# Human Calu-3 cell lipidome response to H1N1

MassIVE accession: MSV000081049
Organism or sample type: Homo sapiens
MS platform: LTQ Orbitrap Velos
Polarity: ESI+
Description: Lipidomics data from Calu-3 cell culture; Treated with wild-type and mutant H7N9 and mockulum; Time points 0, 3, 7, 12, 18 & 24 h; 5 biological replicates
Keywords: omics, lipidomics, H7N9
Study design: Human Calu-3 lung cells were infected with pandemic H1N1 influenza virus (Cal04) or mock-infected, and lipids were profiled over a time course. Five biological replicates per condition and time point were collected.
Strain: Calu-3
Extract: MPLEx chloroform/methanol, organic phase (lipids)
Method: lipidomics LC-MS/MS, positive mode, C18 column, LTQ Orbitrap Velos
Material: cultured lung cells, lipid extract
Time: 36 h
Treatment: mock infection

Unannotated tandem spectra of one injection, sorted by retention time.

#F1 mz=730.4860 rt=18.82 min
184.027 19 / 248.091 19 / 330.819 27 / 388.101 37 / 430.219 20 / 470.248 37 / 501.230 58 / 598.830 30 / 641.293 21 / 654.421 68 / 669.474 25 / 670.630 85 / 674.337 25 / 678.913 53 / 688.441 57 / 694.389 22 / 696.398 38 / 702.273 32 / 711.533 37 / 712.520 100 / 713.417 58

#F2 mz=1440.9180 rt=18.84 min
481.393 100 / 611.429 20 / 777.511 15 / 808.288 15 / 855.856 64 / 899.438 39 / 902.404 34 / 959.760 45 / 961.678 20 / 975.607 25 / 1066.047 51 / 1072.542 36 / 1094.030 47 / 1102.493 35 / 1115.392 96 / 1173.777 15 / 1247.055 44 / 1274.468 20 / 1312.354 21 / 1353.886 24 / 1379.429 34 / 1380.310 49 / 1381.126 42 / 1382.006 56 / 1399.844 50 / 1422.841 52 / 1430.947 40 / 1432.401 65

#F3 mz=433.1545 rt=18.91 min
208.950 2 / 210.903 2 / 215.063 9 / 222.972 6 / 244.925 10 / 271.335 4 / 279.080 30 / 318.999 3 / 320.966 42 / 322.902 14 / 335.131 19 / 377.058 100 / 415.308 2

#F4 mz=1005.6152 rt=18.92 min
104.107 7 / 140.005 6 / 167.979 32 / 180.055 5 / 184.073 15 / 245.758 5 / 290.978 9 / 308.983 6 / 334.291 5 / 339.287 19 / 376.208 6 / 462.373 6 / 463.219 50 / 464.222 54 / 465.224 29 / 524.273 28 / 525.275 42 / 526.280 15 / 541.827 6 / 563.175 7 / 586.213 21 / 587.217 34 / 588.215 71 / 602.111 6 / 607.153 6 / 868.455 6 / 882.468 9 / 883.458 100

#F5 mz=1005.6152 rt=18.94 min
462.303 4 / 464.305 5 / 480.347 10 / 524.358 24 / 525.293 32 / 526.241 27 / 586.067 4 / 587.270 9 / 588.314 11 / 621.370 2 / 647.656 2 / 649.400 4 / 662.299 2 / 679.230 2 / 680.259 3 / 820.544 3 / 882.477 8 / 883.552 40 / 926.650 3 / 942.917 4 / 943.571 20 / 944.575 100 / 945.476 8 / 974.720 2 / 986.738 4 / 987.681 18 / 988.911 4 / 996.237 4

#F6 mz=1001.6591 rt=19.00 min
104.107 50 / 161.190 6 / 179.927 6 / 184.073 56 / 286.833 6 / 296.348 5 / 299.850 6 / 392.365 5 / 404.244 6 / 480.343 100 / 500.240 5 / 502.278 6 / 522.353 41 / 522.603 5 / 798.506 6 / 819.683 6 / 865.268 5 / 876.675 7 / 916.499 7

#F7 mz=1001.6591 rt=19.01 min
480.405 100 / 482.290 4 / 494.465 18 / 502.253 7 / 504.476 13 / 512.349 7 / 513.314 5 / 522.430 98 / 540.412 3 / 583.581 22 / 625.412 11 / 626.831 3 / 675.323 5 / 676.487 7 / 677.223 8 / 719.208 5 / 876.524 3 / 914.624 7 / 923.446 3 / 939.566 4 / 940.546 43 / 941.646 7 / 942.660 4 / 943.563 14 / 958.275 5 / 959.099 6 / 983.363 27 / 984.445 5

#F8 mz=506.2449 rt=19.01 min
104.107 100 / 106.882 4 / 125.000 22 / 133.949 4 / 153.929 5 / 155.010 11 / 158.164 5 / 163.015 29 / 164.018 12 / 172.935 4 / 180.830 4 / 181.026 12 / 183.034 5 / 184.073 42 / 185.078 6 / 250.252 8 / 259.951 5 / 283.990 5 / 292.198 4 / 321.013 4 / 365.305 7 / 411.085 4 / 446.274 25 / 447.277 96 / 471.771 5

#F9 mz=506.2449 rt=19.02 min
265.164 11 / 419.290 41 / 446.368 35 / 447.261 100

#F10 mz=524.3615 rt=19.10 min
184.013 14 / 185.004 8 / 186.032 4 / 463.238 28 / 493.676 3 / 504.427 4 / 505.543 3 / 506.371 100

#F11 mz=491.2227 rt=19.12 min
117.010 10 / 147.020 9 / 165.032 3 / 184.073 15 / 222.809 2 / 240.266 3 / 283.154 2 / 321.028 10 / 322.032 19 / 323.034 24 / 330.987 2 / 348.086 3 / 349.080 3 / 377.093 6 / 378.094 31 / 379.097 60 / 379.165 3 / 434.157 16 / 435.159 70 / 439.119 3 / 489.524 2 / 491.220 100

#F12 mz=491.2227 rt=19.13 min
339.366 3 / 371.337 2 / 378.167 9 / 379.181 18 / 411.419 2 / 433.243 7 / 434.258 24 / 435.159 100 / 441.363 3 / 455.222 3 / 473.383 14 / 482.004 8

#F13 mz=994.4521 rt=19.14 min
515.315 11 / 577.510 18 / 667.156 9 / 676.370 19 / 678.437 18 / 688.546 14 / 711.643 11 / 728.475 9 / 807.982 13 / 822.350 15 / 845.226 8 / 890.996 9 / 903.531 11 / 907.140 16 / 909.383 10 / 915.649 28 / 921.422 10 / 931.228 15 / 933.476 100 / 934.460 21 / 949.789 8 / 950.670 9 / 952.869 11 / 963.623 17 / 968.000 9 / 972.222 10 / 975.668 56 / 976.651 40

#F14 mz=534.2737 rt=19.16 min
104.107 11 / 184.073 2 / 244.997 4 / 321.028 7 / 377.091 42 / 433.153 100 / 474.871 4 / 475.220 2

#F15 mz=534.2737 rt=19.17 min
157.954 3 / 279.083 6 / 293.227 13 / 337.282 4 / 355.651 7 / 359.335 5 / 376.150 4 / 379.209 3 / 405.452 5 / 416.093 4 / 429.286 5 / 433.146 96 / 444.432 5 / 447.307 29 / 459.449 4 / 473.367 41 / 474.109 12 / 475.203 100 / 477.290 4 / 479.211 4 / 489.341 13 / 491.257 5 / 492.192 6 / 504.130 27 / 515.571 21 / 516.507 17 / 519.315 5 / 525.135 7

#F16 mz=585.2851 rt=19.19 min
261.116 4 / 317.082 9 / 356.196 5 / 397.254 5 / 399.283 3 / 423.438 4 / 450.429 6 / 481.325 12 / 482.379 5 / 495.289 6 / 503.524 4 / 507.407 3 / 510.762 6 / 511.444 20 / 522.416 3 / 523.499 8 / 524.301 13 / 525.364 22 / 526.466 7 / 527.278 9 / 541.212 4 / 542.371 6 / 549.294 6 / 553.302 4 / 555.340 10 / 567.199 100 / 568.505 16 / 576.374 9

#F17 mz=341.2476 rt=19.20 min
97.071 15 / 98.006 55 / 123.846 100 / 141.134 37 / 169.024 96 / 192.946 61 / 214.177 79 / 222.191 58 / 233.156 57 / 248.294 64 / 265.194 72 / 269.204 15 / 305.307 19 / 314.313 46 / 322.122 22 / 323.278 70 / 325.116 38

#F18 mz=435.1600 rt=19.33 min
168.982 3 / 208.891 2 / 210.977 7 / 213.012 3 / 215.013 3 / 217.119 2 / 223.009 2 / 228.920 7 / 245.130 2 / 247.018 3 / 279.119 4 / 280.087 4 / 281.167 5 / 320.899 25 / 322.235 8 / 322.883 93 / 323.759 2 / 324.860 27 / 335.167 5 / 337.204 4 / 377.031 3 / 378.049 26 / 379.061 100 / 417.231 8

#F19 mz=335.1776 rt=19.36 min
177.204 62 / 194.117 9 / 213.181 21 / 215.123 39 / 223.056 44 / 244.193 16 / 261.281 61 / 279.231 65 / 283.078 27 / 292.094 18 / 294.126 100 / 317.300 76 / 318.254 11

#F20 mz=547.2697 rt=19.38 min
183.952 8 / 217.132 6 / 250.167 10 / 282.913 25 / 297.141 17 / 385.246 6 / 392.331 11 / 393.211 6 / 409.259 16 / 433.118 21 / 460.365 22 / 471.353 16 / 475.508 11 / 486.539 20 / 487.413 18 / 488.364 12 / 489.440 21 / 490.412 6 / 491.387 28 / 502.497 16 / 512.478 10 / 515.828 38 / 516.851 21 / 528.429 74 / 529.370 100 / 530.448 46 / 537.678 31 / 538.982 14

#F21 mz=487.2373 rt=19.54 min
217.071 4 / 235.078 57 / 281.016 100 / 431.176 24

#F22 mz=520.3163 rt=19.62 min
184.160 8 / 460.222 4 / 461.239 100 / 462.228 2 / 477.270 4 / 502.348 23 / 503.198 2

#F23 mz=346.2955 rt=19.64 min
126.945 52 / 179.949 26 / 227.012 100 / 248.031 49 / 260.208 36 / 276.932 69 / 311.339 74 / 329.148 52

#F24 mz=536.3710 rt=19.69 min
184.056 88 / 281.073 9 / 364.262 11 / 475.228 8 / 476.346 8 / 477.419 2 / 503.097 19 / 504.280 2 / 518.415 100 / 519.183 43

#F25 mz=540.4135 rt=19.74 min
201.216 7 / 283.039 6 / 284.067 5 / 299.151 4 / 301.292 4 / 316.025 5 / 355.350 10 / 402.377 11 / 421.164 5 / 455.083 4 / 466.316 9 / 477.323 9 / 479.246 81 / 480.197 15 / 481.246 11 / 482.307 19 / 484.220 8 / 489.581 7 / 495.338 13 / 497.317 26 / 507.057 14 / 509.986 4 / 510.808 5 / 522.414 91 / 523.393 100 / 531.266 5 / 532.075 10 / 540.414 75

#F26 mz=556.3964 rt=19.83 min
104.107 100 / 184.073 19 / 556.396 46

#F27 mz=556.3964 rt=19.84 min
184.082 33 / 227.164 3 / 255.216 3 / 274.000 3 / 283.242 3 / 301.971 7 / 354.406 4 / 355.324 5 / 371.149 11 / 373.376 4 / 378.429 4 / 415.394 49 / 457.342 4 / 458.337 4 / 469.238 6 / 473.066 4 / 479.289 10 / 482.491 9 / 496.246 59 / 497.302 63 / 498.380 8 / 499.325 5 / 514.004 4 / 520.336 11 / 537.622 8 / 538.484 100 / 539.440 58 / 547.612 14

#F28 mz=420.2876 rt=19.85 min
266.215 100 / 267.215 60 / 364.143 2

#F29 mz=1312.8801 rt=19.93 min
291.240 40 / 349.261 19 / 457.279 25 / 482.235 22 / 570.452 23 / 687.721 19 / 708.341 25 / 787.304 33 / 789.557 71 / 809.288 27 / 836.916 22 / 874.500 40 / 875.521 43 / 914.589 56 / 937.214 23 / 959.469 32 / 1035.299 43 / 1097.102 21 / 1165.574 31 / 1186.804 27 / 1216.727 19 / 1220.083 29 / 1225.804 100 / 1251.603 56 / 1252.330 31 / 1279.369 24 / 1282.656 20 / 1294.780 85

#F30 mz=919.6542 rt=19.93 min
167.979 41 / 173.113 3 / 181.067 3 / 258.230 3 / 260.734 3 / 266.040 3 / 273.857 2 / 290.975 22 / 307.073 3 / 308.986 10 / 316.799 3 / 372.731 3 / 401.345 2 / 402.314 3 / 421.208 100 / 426.026 3 / 434.225 3 / 439.216 3 / 480.819 3 / 482.261 72 / 544.204 37 / 549.221 2 / 721.695 3 / 749.853 3 / 797.432 10 / 833.437 3 / 858.472 4 / 867.227 3

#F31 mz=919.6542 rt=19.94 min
421.266 9 / 482.278 100 / 544.244 7 / 605.327 15 / 704.646 6 / 797.699 2 / 857.965 7 / 858.636 74 / 859.641 5 / 887.612 3 / 901.493 5

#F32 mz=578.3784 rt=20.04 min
393.384 4 / 518.323 2 / 519.366 100 / 560.337 12

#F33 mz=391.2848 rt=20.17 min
121.117 5 / 133.104 5 / 140.039 7 / 160.938 7 / 191.012 15 / 195.080 18 / 229.179 9 / 233.158 11 / 261.145 4 / 281.080 5 / 285.278 6 / 335.127 21 / 343.242 10 / 355.415 4 / 373.292 9 / 381.098 6 / 391.280 100

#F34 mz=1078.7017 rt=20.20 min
438.326 71 / 495.604 11 / 504.346 14 / 506.352 17 / 514.330 14 / 556.332 44 / 568.170 37 / 616.243 100 / 702.369 31 / 876.792 12 / 916.976 34 / 932.731 9 / 948.830 18 / 958.310 19 / 961.309 8 / 964.660 44 / 969.260 13 / 993.507 9 / 1007.851 15 / 1010.832 19 / 1011.546 24 / 1019.282 29 / 1020.823 21 / 1022.327 20 / 1050.683 18 / 1061.020 20 / 1061.646 42 / 1070.010 22

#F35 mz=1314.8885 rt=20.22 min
360.028 42 / 439.353 16 / 625.877 29 / 631.690 16 / 641.714 20 / 686.464 37 / 776.953 16 / 878.568 21 / 912.594 37 / 915.426 18 / 916.563 78 / 931.052 24 / 936.615 34 / 1030.673 31 / 1058.573 16 / 1167.802 29 / 1227.784 18 / 1228.778 31 / 1234.313 17 / 1253.581 58 / 1254.760 66 / 1256.993 47 / 1261.222 17 / 1264.700 17 / 1284.154 37 / 1290.723 28 / 1296.760 45 / 1297.745 100

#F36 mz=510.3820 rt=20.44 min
104.107 100 / 105.110 33 / 106.111 4 / 125.000 2 / 184.073 31 / 185.077 5 / 186.078 3 / 510.383 81

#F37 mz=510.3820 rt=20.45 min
104.100 12 / 105.108 11 / 106.069 2 / 184.004 28 / 309.311 2 / 338.346 18 / 356.305 4 / 390.050 2 / 423.326 4 / 449.321 4 / 452.904 2 / 479.670 3 / 492.369 100 / 493.275 2

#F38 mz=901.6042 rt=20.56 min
405.426 13 / 438.195 32 / 464.363 100 / 572.364 13 / 574.310 11 / 587.402 14 / 618.446 14 / 634.463 12 / 641.778 16 / 652.878 19 / 679.302 11 / 715.827 14 / 716.504 12 / 741.456 14 / 761.444 13 / 797.585 26 / 800.560 11 / 807.744 17 / 816.358 19 / 824.956 13 / 837.360 12 / 841.739 11 / 851.526 14 / 861.570 11 / 865.884 17 / 871.371 11 / 883.598 58 / 884.753 16

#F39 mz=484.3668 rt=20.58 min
104.092 97 / 105.087 28 / 106.047 13 / 159.199 3 / 284.253 5 / 306.194 3 / 310.297 3 / 326.349 4 / 330.300 3 / 410.224 3 / 417.209 14 / 423.299 100 / 424.296 8 / 425.381 6 / 426.410 3 / 428.277 3 / 429.178 36 / 441.321 3 / 448.026 4 / 449.467 3 / 453.375 3 / 454.949 4 / 462.926 14 / 465.521 5 / 466.383 36 / 467.362 26 / 475.679 19 / 484.363 68

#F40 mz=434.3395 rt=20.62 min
184.035 3 / 208.970 1 / 210.838 3 / 212.954 1 / 320.954 8 / 322.056 3 / 322.907 32 / 323.995 1 / 324.913 13 / 378.084 1 / 417.445 1 / 434.341 100

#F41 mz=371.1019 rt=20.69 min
95.086 2 / 101.059 2 / 106.086 35 / 111.044 5 / 116.968 33 / 118.983 3 / 129.055 2 / 149.045 7 / 195.036 48 / 266.999 18 / 268.951 4 / 268.977 5 / 281.050 10 / 285.009 100 / 299.061 12 / 309.278 10 / 310.282 3 / 339.039 2 / 355.070 7

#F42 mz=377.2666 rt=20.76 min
88.995 8 / 125.043 5 / 133.037 10 / 147.073 7 / 148.860 15 / 177.162 17 / 194.992 100 / 227.220 7 / 247.269 5 / 249.123 5 / 250.104 10 / 269.993 3 / 279.080 12 / 302.262 9 / 303.315 12 / 319.088 2 / 321.092 85 / 359.182 18

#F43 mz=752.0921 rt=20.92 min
219.217 4 / 333.128 5 / 469.106 5 / 481.259 4 / 508.345 5 / 531.388 5 / 548.262 7 / 551.747 4 / 563.223 10 / 564.532 5 / 589.583 4 / 648.411 5 / 649.269 4 / 653.466 100 / 673.627 4 / 678.982 4 / 690.282 6 / 691.306 16 / 692.521 17 / 703.435 4 / 706.292 4 / 707.613 6 / 719.408 6 / 720.842 14 / 722.150 9 / 733.822 35 / 734.838 40 / 735.577 6

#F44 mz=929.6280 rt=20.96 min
422.403 11 / 447.169 9 / 457.472 6 / 464.323 40 / 465.306 31 / 466.313 37 / 530.310 11 / 553.689 8 / 589.375 7 / 669.490 7 / 714.434 8 / 794.410 8 / 800.736 7 / 842.747 7 / 843.666 8 / 857.596 9 / 867.464 7 / 868.837 7 / 870.146 14 / 871.363 8 / 885.535 10 / 886.684 20 / 893.756 7 / 903.119 7 / 911.327 29 / 912.035 40 / 912.780 11 / 929.621 100

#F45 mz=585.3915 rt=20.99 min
133.086 3 / 163.112 3 / 164.115 3 / 219.174 83 / 220.177 100 / 221.180 39

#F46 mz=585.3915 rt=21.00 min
219.055 82 / 220.089 100 / 221.096 42 / 455.287 2 / 456.257 2 / 511.199 3 / 512.291 5 / 525.215 4 / 567.312 11 / 568.433 17 / 585.391 11

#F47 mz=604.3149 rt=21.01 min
175.030 13 / 225.898 15 / 248.270 18 / 249.147 19 / 264.175 11 / 265.219 48 / 267.244 23 / 279.234 11 / 285.089 13 / 300.083 26 / 320.272 13 / 341.261 23 / 356.156 25 / 386.203 53 / 421.198 19 / 437.910 13 / 444.989 11 / 470.290 56 / 481.104 14 / 497.011 13 / 518.260 27 / 544.179 15 / 545.349 91 / 561.246 17 / 576.925 12 / 578.385 20 / 586.310 100 / 587.235 19

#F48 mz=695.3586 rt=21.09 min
199.189 48 / 224.879 20 / 300.370 28 / 391.046 23 / 398.336 28 / 476.265 33 / 502.954 27 / 525.026 28 / 532.464 34 / 533.443 22 / 546.311 40 / 549.524 25 / 561.983 56 / 573.681 16 / 583.512 19 / 589.954 30 / 597.785 18 / 610.436 49 / 614.361 16 / 620.112 32 / 637.377 17 / 639.380 18 / 645.777 17 / 649.107 17 / 651.548 22 / 652.625 21 / 677.615 23 / 686.334 100

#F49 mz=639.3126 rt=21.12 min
337.023 3 / 338.026 4 / 339.028 2 / 393.086 4 / 394.089 9 / 395.091 7 / 470.121 2 / 471.123 3 / 526.183 14 / 527.186 33 / 582.246 21 / 583.248 100 / 639.311 15

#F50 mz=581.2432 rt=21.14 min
147.117 3 / 239.047 4 / 295.110 2 / 337.024 16 / 393.087 31 / 394.091 4 / 469.119 14 / 470.122 2 / 525.181 72 / 526.184 17 / 581.244 100

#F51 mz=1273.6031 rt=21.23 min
525.296 14 / 581.252 33 / 637.345 100
